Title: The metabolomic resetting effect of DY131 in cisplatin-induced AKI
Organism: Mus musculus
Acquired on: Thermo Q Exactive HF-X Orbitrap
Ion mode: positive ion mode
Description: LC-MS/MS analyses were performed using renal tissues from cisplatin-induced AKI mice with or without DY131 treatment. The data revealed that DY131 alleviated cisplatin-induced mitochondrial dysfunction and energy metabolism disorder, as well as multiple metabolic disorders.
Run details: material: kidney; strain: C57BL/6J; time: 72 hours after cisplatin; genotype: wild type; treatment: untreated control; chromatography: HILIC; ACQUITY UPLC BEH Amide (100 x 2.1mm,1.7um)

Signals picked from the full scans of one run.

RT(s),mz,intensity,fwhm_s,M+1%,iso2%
23,429.4,3.9e5,4,33,-
26,323.1,1.1e6,4,15,-
26,255.1,9.8e5,4,16,-
26,243.1,6.2e5,4,16,-
26,176.1,3.8e5,4,-,-
27,124.1,5.6e5,4,-,-
29,134.1,3.6e6,4,8,-
31,663.4,4.0e6,3,46,11
31,812.7,2.2e6,3,62,19
31,795.6,1.6e6,3,62,18
31,536.2,1.5e6,3,47,-
31,197.1,1.3e6,5,10,-
31,850.3,1.2e6,3,74,-
31,610.2,1.1e6,4,56,-
31,924.3,8.1e5,3,-,-
31,925.3,7.9e5,3,82,-
31,852.2,7.8e5,3,-,-
31,680.5,6.9e5,3,-,-
31,538.2,4.7e5,3,-,-
32,730.5,1.6e6,4,55,-
32,246.0,1.3e6,4,-,-
32,371.1,1.2e6,4,-,-
32,682.5,1.0e6,4,45,-
32,355.1,1.0e6,4,-,-
32,433.3,9.9e5,3,-,-
32,706.5,8.8e5,4,48,-
32,776.2,8.3e5,3,74,-
32,658.5,8.3e5,4,51,19
32,337.3,6.3e5,5,-,-
32,684.6,4.7e5,4,46,-
32,322.1,4.5e5,4,-,-
32,223.1,4.0e5,4,13,-
32,429.4,2.1e6,4,-,-
32,446.4,1.5e6,4,32,-
32,430.4,1.2e6,4,24,-
32,408.3,8.8e5,3,-,-
32,313.3,7.3e5,5,19,-
33,338.3,2.7e6,5,-,-
33,370.4,2.3e6,5,-,-
33,646.6,1.7e6,3,41,-
33,628.6,1.5e6,3,48,-
33,630.6,9.1e5,3,-,-
33,648.6,8.9e5,3,46,-
33,602.6,4.4e5,3,-,-
34,518.5,1.5e7,3,36,-
34,536.5,8.6e6,3,41,-
34,520.5,4.8e6,3,35,-
34,376.3,2.2e6,4,-,-
34,282.3,2.0e6,4,19,12
34,262.3,1.8e6,3,19,-
34,393.3,8.5e5,4,-,-
34,108.1,7.6e5,4,-,-
34,256.3,5.9e5,4,20,-
34,264.3,5.8e5,4,-,-
34,226.2,5.5e5,4,14,-
35,144.1,2.2e7,4,7,-
35,298.3,2.3e6,3,19,-
35,280.3,1.6e6,4,22,-
35,130.1,4.5e5,5,-,-
35,372.2,4.3e5,7,21,-
36,386.3,4.8e6,3,29,-
36,296.3,2.3e6,3,17,-
36,127.1,1.4e6,4,-,-
36,337.3,1.0e6,3,-,-
36,326.3,8.1e5,3,19,-
36,279.2,4.5e5,4,-,-
37,146.1,8.8e6,4,6,-
37,180.1,2.7e6,3,-,-
37,339.3,2.6e6,4,-,-
37,132.1,1.8e6,3,-,-
37,164.1,1.5e6,3,-,-
37,228.2,1.4e6,3,-,-
37,120.1,1.3e6,4,-,-
37,361.3,1.1e6,3,-,-
37,112.1,1.0e6,4,-,-
37,86.1,9.9e5,4,-,-
37,155.1,9.1e5,4,20,-
37,211.2,7.9e5,4,-,-
37,363.3,5.1e5,3,-,-
37,207.2,4.5e5,3,-,-
37,313.3,4.0e5,3,-,-
38,816.6,7.9e6,4,58,-
38,288.3,5.4e6,3,-,-
38,344.3,2.1e6,4,-,-
38,102.1,1.6e6,4,-,-
38,603.5,1.4e6,4,-,-
38,184.1,1.1e6,6,-,-
38,169.1,8.6e5,4,-,-
38,208.2,7.1e5,4,-,-
38,856.6,6.3e5,4,49,-
38,203.1,4.4e5,4,-,-
38,196.1,4.1e5,4,-,-
39,792.6,8.1e7,4,50,15
39,818.6,1.7e7,4,51,24
39,834.6,1.2e7,4,53,26
39,832.6,6.6e6,4,61,-
39,830.6,4.6e6,5,56,-
39,790.6,4.3e6,4,-,-
39,814.6,2.0e6,4,-,-
39,778.6,1.7e6,6,48,-
